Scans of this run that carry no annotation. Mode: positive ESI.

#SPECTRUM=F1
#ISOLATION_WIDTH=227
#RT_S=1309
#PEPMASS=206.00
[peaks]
51.0233,5%
53.0390,6%
55.0182,4%
55.0546,22%
57.0702,6%
59.0494,6%
62.9819,25%
65.0388,6%
67.0544,5%
69.0700,4%
78.9992,32%
79.0591,7%
81.0773,5%
83.0931,12%
91.0595,7%
93.0742,4%
95.0535,10%
95.0899,4%
98.9876,13%
100.0791,4%
100.1155,100%
101.1178,7%
107.0504,16%
111.0206,5%
149.0236,5%
149.0598,5%
164.9207,4%
181.0860,5%

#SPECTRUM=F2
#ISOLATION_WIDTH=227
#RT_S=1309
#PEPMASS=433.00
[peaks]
55.0546,100%
57.0702,17%
62.9820,9%
67.0544,10%
69.0700,9%
71.0856,7%
79.0591,5%
81.0773,11%
82.0726,12%
83.0567,11%
83.0931,32%
95.0899,9%
98.0999,5%
98.9876,36%
100.0792,12%
100.1156,87%
101.1179,6%
107.0505,24%
111.0442,14%
149.0599,10%
167.0704,8%
182.1542,17%
210.1490,21%
227.1755,9%
242.1751,5%
343.3070,8%
409.2312,5%
419.3525,6%

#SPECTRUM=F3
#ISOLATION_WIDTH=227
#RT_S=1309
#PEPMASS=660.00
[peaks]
55.0546,18%
57.0702,18%
62.9820,8%
67.0544,8%
69.0700,11%
70.0653,10%
71.0856,7%
81.0773,12%
83.0931,22%
95.0899,12%
100.0792,6%
100.1156,100%
101.1179,7%
107.0505,12%
109.1013,7%
111.0442,13%
128.0707,11%
128.9536,9%
139.0867,7%
140.0708,6%
167.0705,6%
182.1542,49%
183.1576,6%
209.1651,20%
210.1491,32%
226.1916,6%
327.0782,5%
553.4595,11%

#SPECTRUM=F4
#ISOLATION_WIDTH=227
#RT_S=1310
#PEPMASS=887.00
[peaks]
73.0469,100%
81.0773,9%
91.0626,71%
95.0899,12%
109.1013,9%
128.9536,19%
149.0451,37%
167.0556,58%
221.0846,9%
225.0431,32%
237.0795,50%
238.0797,10%
239.0951,45%
285.0099,44%
286.0100,11%
299.0619,66%
300.0623,17%
301.0588,10%
344.9766,15%
355.0701,44%
356.0709,15%
357.0678,9%
359.0287,15%
832.2412,94%
833.2418,73%
834.2402,61%
835.2402,32%
836.2390,17%

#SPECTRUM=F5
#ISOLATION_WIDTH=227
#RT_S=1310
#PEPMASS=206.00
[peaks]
51.0233,5%
53.0390,6%
55.0546,24%
57.0702,7%
59.0495,9%
62.9820,27%
65.0388,5%
67.0544,6%
69.0700,4%
77.0410,4%
78.9992,30%
79.0591,7%
81.0773,6%
83.0931,13%
91.0595,9%
95.0535,10%
95.0899,4%
98.9876,15%
100.0792,4%
100.1156,100%
101.1179,6%
105.0461,4%
107.0505,17%
111.0206,5%
149.0235,5%
149.0598,5%
164.9207,4%
181.0859,5%

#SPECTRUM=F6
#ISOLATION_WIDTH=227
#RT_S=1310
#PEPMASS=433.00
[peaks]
55.0546,100%
57.0702,15%
62.9820,8%
67.0544,9%
69.0700,9%
71.0856,6%
79.0591,5%
81.0773,11%
82.0726,12%
83.0567,10%
83.0931,30%
95.0899,9%
98.9876,35%
100.0792,10%
100.1156,80%
101.1178,6%
107.0505,22%
109.1013,5%
111.0442,13%
149.0599,10%
167.0705,7%
182.1541,17%
210.1490,20%
213.1781,5%
227.1756,8%
343.3068,8%
409.2312,5%
419.3525,5%

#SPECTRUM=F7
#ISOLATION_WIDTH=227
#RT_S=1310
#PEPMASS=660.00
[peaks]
55.0546,19%
57.0702,17%
62.9820,10%
67.0544,8%
69.0700,12%
70.0653,11%
71.0856,7%
81.0773,11%
83.0931,23%
95.0899,12%
100.0792,6%
100.1156,100%
101.1178,7%
107.0505,12%
109.1013,7%
111.0442,13%
128.0707,13%
128.9536,10%
139.0867,7%
140.0707,6%
167.0704,7%
182.1542,50%
183.1577,6%
209.1650,21%
210.1490,34%
226.1916,6%
419.3521,5%
553.4594,12%

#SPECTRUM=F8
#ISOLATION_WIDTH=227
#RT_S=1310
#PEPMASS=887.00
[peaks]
73.0469,100%
81.0774,9%
91.0626,74%
95.0899,12%
109.1013,9%
128.9536,20%
149.0451,34%
167.0556,58%
221.0847,9%
225.0432,33%
237.0795,52%
238.0796,10%
239.0951,48%
285.0099,45%
286.0100,10%
299.0619,67%
300.0623,17%
301.0588,10%
344.9765,16%
355.0701,44%
356.0707,15%
357.0677,9%
359.0287,15%
832.2412,90%
833.2419,72%
834.2402,65%
835.2403,33%
836.2388,16%

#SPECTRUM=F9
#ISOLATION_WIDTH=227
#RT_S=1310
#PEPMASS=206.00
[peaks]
51.0233,5%
53.0390,7%
55.0182,4%
55.0546,23%
57.0702,6%
59.0495,9%
62.9820,26%
65.0388,7%
67.0544,6%
69.0700,4%
78.9992,28%
79.0591,7%
81.0773,5%
83.0931,13%
91.0595,8%
95.0536,11%
95.0899,4%
98.9876,16%
100.0792,4%
100.1156,100%
101.1179,7%
107.0505,16%
111.0206,5%
149.0236,5%
149.0599,5%
164.9207,4%
181.0861,5%
182.1906,4%

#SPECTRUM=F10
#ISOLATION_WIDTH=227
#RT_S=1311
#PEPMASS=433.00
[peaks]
55.0546,100%
57.0702,17%
62.9820,9%
67.0544,10%
69.0700,9%
71.0857,7%
81.0773,12%
82.0726,12%
83.0567,11%
83.0931,32%
95.0899,10%
98.0999,6%
98.9877,38%
100.0792,11%
100.1156,87%
101.1179,6%
107.0505,25%
109.1013,6%
111.0442,14%
149.0599,11%
167.0705,8%
182.1542,17%
210.1491,25%
227.1757,10%
242.1754,6%
343.3071,11%
409.2312,6%
419.3524,6%

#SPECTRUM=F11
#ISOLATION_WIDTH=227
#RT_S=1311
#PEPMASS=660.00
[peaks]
55.0546,19%
57.0702,16%
62.9820,9%
67.0544,8%
69.0700,11%
70.0653,11%
71.0856,7%
81.0773,11%
83.0931,22%
95.0899,11%
100.0792,6%
100.1156,100%
101.1179,6%
107.0505,13%
109.1013,7%
111.0442,13%
128.0707,12%
128.9536,11%
139.0867,8%
140.0708,6%
167.0705,6%
182.1542,48%
183.1576,6%
209.1651,21%
210.1491,35%
226.1915,6%
419.3524,6%
553.4595,13%

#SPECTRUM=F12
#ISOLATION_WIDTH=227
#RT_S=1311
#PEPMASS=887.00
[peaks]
73.0469,100%
81.0773,10%
91.0626,80%
95.0899,13%
109.1013,10%
128.9536,23%
149.0451,38%
167.0556,63%
225.0431,36%
237.0795,56%
238.0797,9%
239.0951,49%
240.0953,9%
285.0099,47%
286.0099,11%
299.0619,72%
300.0623,19%
301.0587,10%
344.9765,18%
355.0701,47%
356.0706,15%
357.0678,9%
359.0288,16%
832.2411,93%
833.2418,74%
834.2402,63%
835.2400,33%
836.2386,17%

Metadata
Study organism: Air samples (PM2.5)
Acquired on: Q Exactive HF-X
Preparation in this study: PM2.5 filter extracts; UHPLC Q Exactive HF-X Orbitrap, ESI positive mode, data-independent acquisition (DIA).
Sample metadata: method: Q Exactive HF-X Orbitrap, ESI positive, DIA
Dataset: MCOH LC-Orbitrap HRMS ESI+ POC Dataset
MassIVE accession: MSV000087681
